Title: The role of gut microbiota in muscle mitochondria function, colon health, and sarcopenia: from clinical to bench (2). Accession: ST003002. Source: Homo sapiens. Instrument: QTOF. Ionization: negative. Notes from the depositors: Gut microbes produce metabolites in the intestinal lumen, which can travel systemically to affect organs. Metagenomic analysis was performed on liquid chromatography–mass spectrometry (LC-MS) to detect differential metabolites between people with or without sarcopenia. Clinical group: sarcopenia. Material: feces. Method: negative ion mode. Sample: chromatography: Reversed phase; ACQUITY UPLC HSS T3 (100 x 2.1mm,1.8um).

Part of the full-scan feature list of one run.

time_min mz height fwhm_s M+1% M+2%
0.84 377.083 5.0e2 3 - -
0.84 278.088 5.0e2 2 - -
0.84 309.082 4.9e2 2 - -
0.84 201.124 4.8e2 2 - -
0.84 418.111 4.7e2 2 - -
0.84 145.050 4.7e2 4 - -
0.84 289.096 4.6e2 3 - -
0.84 127.040 4.5e2 2 - -
0.84 291.070 4.4e2 2 - -
0.84 241.082 3.3e2 4 - -
0.84 353.106 3.2e2 2 - -
0.84 258.106 3.1e2 2 - -
0.84 511.175 3.0e2 2 - -
0.85 225.007 1.3e3 3 - -
0.85 233.066 1.2e3 4 - -
0.85 495.182 1.2e3 2 - -
0.85 347.110 1.2e3 3 - -
0.85 152.986 1.2e3 2 - -
0.85 160.062 1.1e3 4 - -
0.85 201.051 9.9e2 2 - -
0.85 231.050 9.7e2 2 - -
0.85 437.134 9.3e2 2 - -
0.85 213.007 9.3e2 3 - -
0.85 129.019 9.2e2 3 - -
0.85 399.149 9.1e2 3 - -
0.85 215.057 9.0e2 3 - -
0.85 317.098 8.5e2 2 - -
0.85 265.055 8.2e2 3 - -
0.85 287.077 8.2e2 3 - -
0.85 94.030 7.3e2 4 - -
0.85 245.074 7.3e2 3 - -
0.85 204.087 7.3e2 4 - -
0.85 216.052 7.3e2 3 - -
0.85 351.086 7.2e2 2 - -
0.85 159.030 6.9e2 4 - -
0.85 227.066 6.7e2 2 - -
0.85 246.099 6.5e2 2 - -
0.85 203.056 6.4e2 2 - -
0.85 232.083 6.3e2 3 - -
0.85 234.098 6.3e2 3 - -
0.85 449.107 6.2e2 2 - -
0.85 243.098 5.9e2 3 - -
0.85 219.051 5.8e2 2 - -
0.85 300.120 5.5e2 4 - -
0.85 313.142 5.4e2 2 - -
0.85 242.070 5.3e2 2 - -
0.85 341.064 5.3e2 2 - -
0.85 243.018 5.3e2 3 - -
0.85 236.077 4.8e2 2 - -
0.85 246.062 4.7e2 2 - -
0.85 252.055 4.5e2 2 - -
0.85 294.066 4.5e2 5 - -
0.85 126.057 4.5e2 4 - -
0.85 261.063 4.4e2 2 - -
0.85 396.151 4.3e2 2 - -
0.85 359.155 3.9e2 2 - -
0.85 316.114 3.9e2 3 - -
0.85 129.056 3.6e2 2 - -
0.85 211.028 3.5e2 2 - -
0.85 98.026 3.3e2 3 - -
0.86 462.146 1.2e3 2 - -
0.86 386.093 1.0e3 3 - -
0.86 170.046 1.0e3 3 - -
0.86 374.129 1.0e3 2 - -
0.86 100.077 7.5e2 2 - -
0.86 432.127 6.8e2 2 - -
0.86 368.084 4.7e2 3 - -
0.86 125.024 3.5e2 4 - -
0.87 148.044 1.2e3 4 - -
0.87 283.077 7.5e2 4 - -
0.87 279.040 6.4e2 2 - -
0.87 371.084 5.8e2 2 - -
0.88 191.002 5.6e2 3 - -
0.88 108.021 3.9e2 4 - -
0.88 92.026 3.2e2 3 - -
0.88 270.048 5.5e2 2 - -
0.89 180.067 1.3e3 7 - -
0.89 361.989 1.1e3 2 - -
0.89 192.958 9.5e2 3 - -
0.89 176.981 9.5e2 3 - -
0.89 374.991 7.4e2 2 - -
0.89 157.036 7.0e2 2 - -
0.89 178.979 4.6e2 2 - -
0.89 286.025 4.2e2 2 - -
0.89 194.955 3.0e2 5 - -
0.90 291.988 9.1e2 10 - -
0.90 173.013 7.2e2 3 - -
0.90 165.913 6.2e2 13 - -
0.90 130.943 6.1e2 16 - -
0.90 178.951 6.0e2 8 - -
0.90 206.975 4.9e2 4 - -
0.90 222.952 4.6e2 5 - -
0.90 267.944 4.0e2 5 - -
0.90 162.940 3.5e2 2 - -
0.91 169.018 5.8e2 5 - -
0.91 221.025 4.0e2 10 - -
0.91 232.975 3.3e2 2 - -
0.93 280.013 2.6e2 2 - -
0.93 184.064 7.1e2 14 - -
0.93 103.977 4.3e2 3 - -
0.93 121.923 3.7e2 3 - -
0.94 186.041 1.0e3 8 - -
0.95 311.134 1.3e3 8 - -
0.95 225.932 4.9e2 11 - -
0.95 209.949 4.0e2 3 - -
0.96 94.031 4.8e2 7 - -
0.96 122.894 3.5e2 5 - -
0.96 216.051 3.1e2 3 - -
0.97 82.955 3.2e2 2 - -
0.98 195.811 5.4e2 3 - -
0.98 255.821 3.7e2 2 - -
0.98 269.914 3.6e2 6 - -
0.98 230.066 3.3e2 7 - -
0.99 254.070 5.9e2 4 - -
0.99 217.030 4.0e2 4 - -
0.99 117.020 3.7e2 5 - -
0.99 133.051 3.5e2 5 - -
1.00 247.039 3.4e2 5 - -
1.01 103.977 3.1e2 2 - -
1.02 167.909 2.6e2 4 - -
1.03 186.077 4.1e2 2 - -
1.03 179.015 3.1e2 9 - -
1.03 243.897 3.0e2 7 - -
1.03 207.968 2.4e2 7 - -
1.04 378.918 3.9e2 57 - -
1.04 121.923 3.2e2 3 - -
1.07 116.929 4.6e2 66 - -
1.08 203.104 8.3e2 2 - -
1.08 393.893 2.9e2 6 - -
1.09 125.874 1.3e3 4 - -
1.09 257.819 1.3e3 3 - -
1.09 127.871 8.6e2 4 - -
1.09 179.841 8.3e2 2 - -
1.09 177.845 7.1e2 2 - -
1.09 122.894 4.7e2 4 - -
1.09 209.949 3.6e2 3 - -
1.09 170.884 2.9e2 3 - -
1.10 187.108 1.2e3 4 - -
1.10 201.802 9.5e2 2 - -
1.10 244.130 7.4e2 3 - -
1.10 178.834 7.3e2 2 - -
1.10 230.114 3.3e2 2 - -
1.10 185.022 2.3e2 3 - -
1.12 464.160 1.3e3 2 - -
1.12 386.093 1.2e3 2 - -
1.12 356.145 1.2e3 3 - -
1.12 497.118 1.1e3 2 - -
1.12 201.035 1.0e3 2 - -
1.12 217.119 9.7e2 3 - -
1.12 275.089 8.6e2 3 - -
1.12 173.093 8.2e2 2 - -
1.12 183.052 7.0e2 2 - -
1.12 150.042 6.7e2 2 - -
1.12 97.960 5.8e2 10 - -
1.12 399.149 5.4e2 2 - -
1.12 373.171 4.2e2 4 - -
1.12 85.030 3.2e2 2 - -
1.12 983.991 2.5e2 5 - -
1.13 347.111 1.4e3 3 - -
1.13 100.077 1.3e3 2 - -
1.13 185.067 1.2e3 2 - -
1.13 242.114 1.2e3 2 - -
1.13 277.049 1.1e3 2 - -
1.13 183.015 1.1e3 2 - -
1.13 170.046 1.0e3 3 - -
1.13 82.954 1.0e3 3 - -
1.13 228.098 9.8e2 2 - -
1.13 134.047 9.8e2 2 - -
1.13 368.082 9.7e2 2 - -
1.13 187.072 9.2e2 3 - -
1.13 323.098 8.5e2 2 - -
1.13 167.021 8.4e2 2 - -
1.13 313.140 8.1e2 2 - -
1.13 495.181 7.4e2 2 - -
1.13 289.140 7.2e2 2 - -
1.13 231.135 6.6e2 4 - -
1.13 202.071 6.5e2 5 - -
1.13 125.036 6.1e2 2 - -
1.13 94.030 6.0e2 4 - -
1.13 214.071 6.0e2 2 - -
1.13 299.134 5.8e2 2 - -
1.13 415.172 5.7e2 2 - -
1.13 432.127 5.4e2 2 - -
1.13 234.098 5.3e2 2 - -
1.13 201.124 4.7e2 2 - -
1.13 239.113 4.6e2 2 - -
1.13 115.041 4.5e2 3 - -
1.13 172.062 4.5e2 3 - -
1.13 113.036 4.4e2 2 - -
1.13 305.087 4.1e2 4 - -
1.13 302.135 3.9e2 2 - -
1.13 243.097 3.6e2 2 - -
1.13 384.934 3.5e2 19 - -
1.13 387.224 3.3e2 2 - -
1.13 376.145 6.8e2 6 - -
1.13 133.051 5.6e2 2 - -
1.13 113.025 5.3e2 10 - -
1.13 260.023 4.7e2 12 - -
1.13 401.165 4.2e2 2 - -
1.13 173.045 3.8e2 10 - -
